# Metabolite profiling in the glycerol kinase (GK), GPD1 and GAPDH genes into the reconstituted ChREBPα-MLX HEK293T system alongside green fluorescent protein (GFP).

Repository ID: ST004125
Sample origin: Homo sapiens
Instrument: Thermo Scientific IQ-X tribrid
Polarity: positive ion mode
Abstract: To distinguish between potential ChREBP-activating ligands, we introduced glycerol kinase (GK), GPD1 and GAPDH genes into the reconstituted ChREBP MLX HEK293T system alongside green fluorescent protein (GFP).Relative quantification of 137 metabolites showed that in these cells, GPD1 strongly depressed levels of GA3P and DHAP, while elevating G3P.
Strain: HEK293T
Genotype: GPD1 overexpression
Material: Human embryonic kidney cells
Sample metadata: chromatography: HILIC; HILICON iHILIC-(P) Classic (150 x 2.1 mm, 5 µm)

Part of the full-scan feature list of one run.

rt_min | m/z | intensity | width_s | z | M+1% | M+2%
2.73 | 167.093 | 1.7e6 | 9 | 1 | 7 | -
2.73 | 170.091 | 1.3e6 | 17 | 1 | 9 | -
2.76 | 215.139 | 1.5e6 | 11 | 1 | 11 | -
2.78 | 85.076 | 1.2e6 | 12 | - | - | -
2.81 | 103.087 | 9.8e5 | 9 | - | - | -
2.83 | 152.071 | 8.3e6 | 9 | 1 | 9 | -
2.83 | 347.141 | 1.3e6 | 9 | 1 | 21 | -
2.86 | 170.081 | 1.4e8 | 9 | 1 | 9 | 1
2.86 | 397.178 | 2.5e6 | 9 | 1 | 19 | -
2.88 | 85.076 | 1.6e6 | 11 | - | - | -
2.94 | 220.123 | 9.1e5 | 32 | 1 | 3 | -
2.96 | 260.186 | 1.7e6 | 25 | - | - | -
3.04 | 104.071 | 1.2e6 | 48 | - | - | -
3.24 | 252.109 | 1.1e6 | 13 | 1 | 10 | -
3.36 | 118.123 | 1.2e6 | 13 | 1 | 7 | -
3.43 | 246.170 | 3.3e7 | 21 | 1 | 13 | 1
3.61 | 220.118 | 5.9e7 | 32 | 1 | 10 | 1
3.61 | 242.100 | 3.8e6 | 32 | 1 | 10 | 1
3.61 | 240.102 | 1.9e6 | 13 | 1 | 16 | -
3.61 | 202.108 | 1.0e6 | 34 | 1 | 10 | -
3.61 | 258.074 | 7.9e5 | 32 | 1 | 10 | -
3.68 | 124.087 | 1.4e6 | 9 | 1 | 5 | 2
3.70 | 134.118 | 1.7e7 | 10 | 1 | 0 | -
3.70 | 244.155 | 2.1e6 | 13 | 1 | 11 | -
3.70 | 135.121 | 1.1e6 | 10 | 1 | 3 | -
3.80 | 171.077 | 7.0e6 | 19 | 1 | 7 | 6
3.82 | 112.051 | 1.5e6 | 10 | 1 | 6 | -
3.82 | 268.104 | 1.3e6 | 12 | 1 | 10 | -
3.82 | 258.109 | 9.8e5 | 10 | 1 | 11 | -
3.87 | 232.155 | 1.3e8 | 13 | 1 | 12 | 1
3.87 | 198.088 | 2.0e7 | 4 | 1 | 8 | -
3.87 | 305.125 | 1.4e6 | 6 | 1 | 15 | -
3.87 | 165.076 | 1.2e6 | 15 | 1 | 7 | -
3.87 | 146.081 | 1.2e6 | 6 | 1 | 9 | -
3.87 | 86.060 | 1.0e6 | 7 | 1 | 5 | -
3.87 | 156.066 | 9.8e5 | 6 | 1 | 7 | -
3.90 | 114.055 | 7.7e5 | 6 | - | - | -
3.92 | 141.066 | 5.5e7 | 6 | 1 | 6 | -
3.92 | 136.062 | 3.7e6 | 13 | 1 | 6 | 4
3.92 | 180.102 | 1.0e6 | 13 | 1 | 15 | 72
4.00 | 215.139 | 4.2e6 | 8 | 1 | 12 | 1
4.00 | 328.140 | 7.8e5 | 12 | 1 | 17 | -
4.02 | 114.066 | 4.3e7 | 11 | 1 | 0 | -
4.02 | 227.125 | 6.3e6 | 8 | 1 | 8 | -
4.02 | 115.070 | 2.0e6 | 9 | 1 | 1 | -
4.10 | 352.166 | 2.0e6 | 6 | 1 | 12 | -
4.13 | 104.071 | 9.9e5 | 4 | - | - | -
4.17 | 239.106 | 6.2e7 | 10 | 1 | 8 | 5
4.17 | 261.088 | 9.7e6 | 10 | 1 | 8 | 4
4.17 | 477.206 | 9.2e6 | 9 | 1 | 19 | 8
4.17 | 277.062 | 8.8e6 | 21 | 1 | 7 | 8
4.17 | 499.188 | 1.9e6 | 7 | 1 | 19 | 7
4.17 | 515.162 | 1.5e6 | 7 | 1 | 15 | 13
4.17 | 283.070 | 8.4e5 | 4 | - | - | -
4.17 | 737.287 | 8.3e5 | 7 | 1 | 26 | 17
4.20 | 166.073 | 2.7e6 | 10 | 1 | 6 | -
4.22 | 171.113 | 2.0e6 | 21 | 1 | 9 | -
4.22 | 217.119 | 1.1e6 | 19 | - | - | -
4.25 | 130.050 | 1.1e6 | 12 | - | - | -
4.25 | 197.129 | 8.6e5 | 9 | 1 | 10 | -
4.30 | 228.099 | 1.2e7 | 48 | 1 | 7 | -
4.30 | 294.155 | 1.9e6 | 18 | 1 | 13 | -
4.30 | 104.071 | 1.4e6 | 19 | - | - | -
4.32 | 207.113 | 2.2e6 | 12 | 1 | 11 | -
4.32 | 187.108 | 7.8e5 | 15 | 1 | 11 | -
4.35 | 158.118 | 3.3e7 | 12 | 1 | 9 | -
4.40 | 219.098 | 1.8e7 | 9 | 1 | 9 | 1
4.40 | 198.088 | 3.8e6 | 7 | 1 | 9 | -
4.40 | 241.080 | 3.2e6 | 9 | 1 | 8 | -
4.40 | 257.054 | 2.7e6 | 9 | 1 | 11 | 7
4.40 | 130.050 | 1.7e6 | 7 | 1 | 4 | -
4.40 | 202.071 | 1.1e6 | 9 | 1 | 11 | -
4.42 | 173.129 | 3.9e6 | 9 | 1 | 8 | -
4.44 | 218.149 | 1.0e6 | 12 | - | - | -
4.49 | 166.086 | 3.9e8 | 10 | 1 | 10 | -
4.49 | 218.139 | 1.8e8 | 12 | 1 | 11 | 1
4.49 | 120.081 | 1.1e8 | 9 | 1 | 9 | -
4.49 | 404.186 | 6.1e6 | 10 | 1 | 18 | 5
4.49 | 103.054 | 2.3e6 | 9 | 1 | 9 | -
4.49 | 107.049 | 8.2e5 | 10 | - | - | -
4.52 | 149.060 | 4.5e6 | 9 | 1 | 8 | -
4.52 | 131.049 | 2.5e6 | 10 | 1 | 16 | -
4.52 | 167.084 | 1.4e6 | 9 | - | - | -
4.54 | 166.095 | 1.9e6 | 10 | - | - | -
4.54 | 120.084 | 1.2e6 | 7 | - | - | -
4.57 | 141.066 | 5.8e6 | 26 | 1 | 7 | -
4.57 | 189.087 | 3.1e6 | 6 | 1 | 7 | -
4.57 | 123.055 | 8.3e5 | 21 | - | - | -
4.64 | 229.155 | 1.2e6 | 12 | 1 | 12 | -
4.72 | 178.087 | 7.8e6 | 9 | 1 | 10 | -
4.74 | 112.051 | 9.8e6 | 9 | 1 | 4 | -
4.74 | 144.102 | 8.5e6 | 9 | 1 | 7 | -
4.74 | 455.189 | 2.1e6 | 9 | 1 | 19 | 3
4.74 | 200.128 | 8.9e5 | 12 | 1 | 10 | -
4.77 | 76.076 | 1.8e6 | 8 | 1 | 4 | -
4.77 | 157.061 | 1.3e6 | 12 | 1 | 6 | -
4.85 | 106.086 | 6.2e6 | 6 | 1 | 4 | -
4.85 | 198.088 | 2.2e6 | 14 | 1 | 7 | 1
4.85 | 148.097 | 1.9e6 | 6 | 1 | 6 | -
4.85 | 104.071 | 1.8e6 | 18 | 1 | 4 | -
4.85 | 241.080 | 1.5e6 | 17 | 1 | 9 | -
4.85 | 191.085 | 1.5e6 | 6 | 1 | 8 | 4
4.85 | 276.181 | 1.3e6 | 8 | 1 | 16 | -
4.85 | 232.118 | 1.2e6 | 8 | 1 | 12 | -
4.85 | 152.071 | 9.6e5 | 6 | 1 | 9 | -
4.85 | 241.155 | 8.9e5 | 32 | - | - | -
4.85 | 201.124 | 8.2e5 | 17 | 1 | 8 | -
4.87 | 139.050 | 2.2e6 | 6 | 1 | 6 | -
4.90 | 130.086 | 2.1e6 | 9 | 1 | 5 | -
4.98 | 132.102 | 2.5e8 | 9 | 1 | 0 | -
4.98 | 86.097 | 6.9e7 | 8 | 1 | 6 | -
4.98 | 133.105 | 1.8e7 | 9 | 1 | 3 | -
4.98 | 212.095 | 4.8e6 | 39 | 1 | 7 | -
4.98 | 257.054 | 2.6e6 | 6 | - | - | -
4.98 | 159.113 | 2.5e6 | 8 | 1 | 8 | -
4.98 | 116.071 | 2.2e6 | 8 | - | - | -
4.98 | 370.201 | 8.9e5 | 6 | - | - | -
5.00 | 162.076 | 2.2e7 | 8 | 1 | 7 | 1
5.00 | 339.338 | 4.9e6 | 9 | 1 | 22 | 3
5.00 | 130.050 | 1.7e6 | 9 | 1 | 4 | -
5.05 | 262.165 | 3.3e6 | 12 | - | - | -
5.05 | 257.147 | 2.1e6 | 6 | 1 | 10 | -
5.05 | 156.042 | 8.3e5 | 8 | - | - | -
5.08 | 118.086 | 1.7e8 | 11 | 1 | 0 | -
5.08 | 235.166 | 2.1e7 | 9 | 1 | 10 | 1
5.08 | 119.090 | 9.7e6 | 11 | 1 | 2 | 1
5.10 | 118.089 | 2.0e6 | 11 | 1 | 10 | 39
5.10 | 118.091 | 1.3e6 | 11 | 1 | 16 | 61
5.15 | 321.202 | 6.6e6 | 6 | 1 | 13 | -
5.15 | 124.087 | 8.6e5 | 6 | - | - | -
5.18 | 204.123 | 4.2e8 | 8 | 1 | 11 | 1
5.18 | 145.050 | 2.4e6 | 6 | 1 | 6 | -
5.18 | 407.239 | 2.0e6 | 6 | 1 | 22 | -
5.18 | 205.121 | 1.7e6 | 6 | - | - | -
5.18 | 85.029 | 1.6e6 | 6 | - | - | -
5.20 | 86.097 | 2.4e7 | 8 | - | - | -
5.20 | 186.113 | 1.1e6 | 8 | - | - | -
5.26 | 86.096 | 4.8e7 | 6 | 1 | 0 | -
5.26 | 132.107 | 1.1e6 | 9 | - | - | -
5.28 | 132.102 | 1.5e8 | 11 | 1 | 0 | -
5.28 | 133.105 | 1.1e7 | 12 | 1 | 2 | 1
5.28 | 87.100 | 2.8e6 | 11 | - | - | -
5.33 | 86.097 | 4.0e7 | 8 | 1 | 0 | -
5.36 | 132.102 | 1.1e8 | 8 | - | - | -
5.38 | 102.055 | 1.0e6 | 6 | 1 | 4 | 13
5.41 | 150.059 | 8.6e7 | 11 | 1 | 6 | 5
5.41 | 212.096 | 1.6e7 | 15 | 1 | 6 | 4
5.41 | 189.087 | 1.1e7 | 9 | 1 | 7 | 1
5.41 | 172.061 | 2.4e6 | 9 | 1 | 7 | -
5.41 | 187.108 | 2.0e6 | 11 | 1 | 10 | -
5.41 | 171.113 | 1.7e6 | 29 | 1 | 9 | -
5.41 | 217.119 | 1.4e6 | 12 | 1 | 11 | -
5.41 | 204.087 | 1.1e6 | 12 | 1 | 9 | -
5.43 | 133.032 | 1.6e7 | 11 | 1 | 5 | 4
5.43 | 104.053 | 9.4e6 | 9 | 1 | 4 | 4
5.43 | 148.043 | 1.5e6 | 11 | 1 | 6 | 14
5.43 | 306.077 | 8.1e5 | 9 | 1 | 9 | -
5.46 | 228.100 | 2.4e7 | 18 | 1 | 7 | 1
5.48 | 177.070 | 2.7e6 | 9 | 1 | 6 | 5
5.48 | 213.124 | 2.4e6 | 20 | 1 | 12 | -
5.48 | 138.055 | 1.7e6 | 14 | 1 | 8 | -
5.48 | 241.155 | 7.7e5 | 20 | 1 | 11 | -
5.51 | 248.150 | 1.2e7 | 9 | 1 | 12 | 1
5.53 | 186.113 | 2.4e6 | 9 | 1 | 9 | -
5.58 | 159.092 | 3.0e6 | 11 | 1 | 9 | -
5.58 | 112.051 | 2.7e6 | 9 | 1 | 4 | -
5.58 | 130.050 | 2.4e6 | 20 | 1 | 5 | -
5.58 | 244.093 | 2.0e6 | 9 | 1 | 10 | 1
5.61 | 205.097 | 2.8e7 | 12 | 1 | 13 | -
5.61 | 188.071 | 1.7e7 | 12 | 1 | 11 | -
5.61 | 243.053 | 2.1e6 | 11 | 1 | 12 | 7
5.66 | 104.071 | 5.9e6 | 9 | 1 | 5 | -
5.66 | 160.108 | 2.5e6 | 8 | 1 | 6 | -
5.69 | 232.118 | 2.2e6 | 14 | 1 | 10 | -
5.69 | 280.140 | 1.6e6 | 12 | 1 | 13 | 2
5.69 | 139.050 | 1.6e6 | 14 | 1 | 6 | -
5.69 | 223.108 | 1.6e6 | 11 | 1 | 12 | -
5.69 | 170.118 | 1.2e6 | 9 | 1 | 9 | -
5.71 | 205.083 | 2.2e6 | 17 | 1 | 7 | 1
5.71 | 188.056 | 7.5e5 | 9 | 1 | 8 | -
5.74 | 178.087 | 5.0e6 | 8 | 1 | 11 | -
5.76 | 104.071 | 7.3e6 | 9 | - | - | -
5.76 | 157.061 | 7.3e6 | 9 | 1 | 6 | 1
5.76 | 713.068 | 2.2e6 | 6 | 1 | 7 | 75
5.76 | 711.071 | 1.9e6 | 6 | 1 | 9 | -
5.76 | 150.059 | 1.7e6 | 6 | - | - | -
5.76 | 258.109 | 1.4e6 | 6 | 1 | 11 | -
5.76 | 717.062 | 1.0e6 | 11 | 1 | 7 | 37
5.76 | 709.074 | 9.6e5 | 6 | 1 | 8 | -
5.84 | 124.087 | 1.2e6 | 6 | - | - | -
5.84 | 98.071 | 1.1e6 | 6 | - | - | -
5.87 | 194.049 | 5.0e6 | 14 | 1 | 6 | 4
5.87 | 148.097 | 2.5e6 | 11 | 1 | 6 | -
5.87 | 135.065 | 1.1e6 | 8 | - | - | -
5.87 | 153.076 | 8.3e5 | 6 | - | - | -
5.87 | 99.044 | 7.8e5 | 9 | - | - | -
5.89 | 166.073 | 4.3e6 | 9 | 1 | 6 | 2
5.89 | 155.011 | 1.4e6 | 6 | - | - | -
5.89 | 175.058 | 1.0e6 | 5 | - | - | -
5.94 | 144.102 | 8.2e5 | 9 | 1 | 7 | -
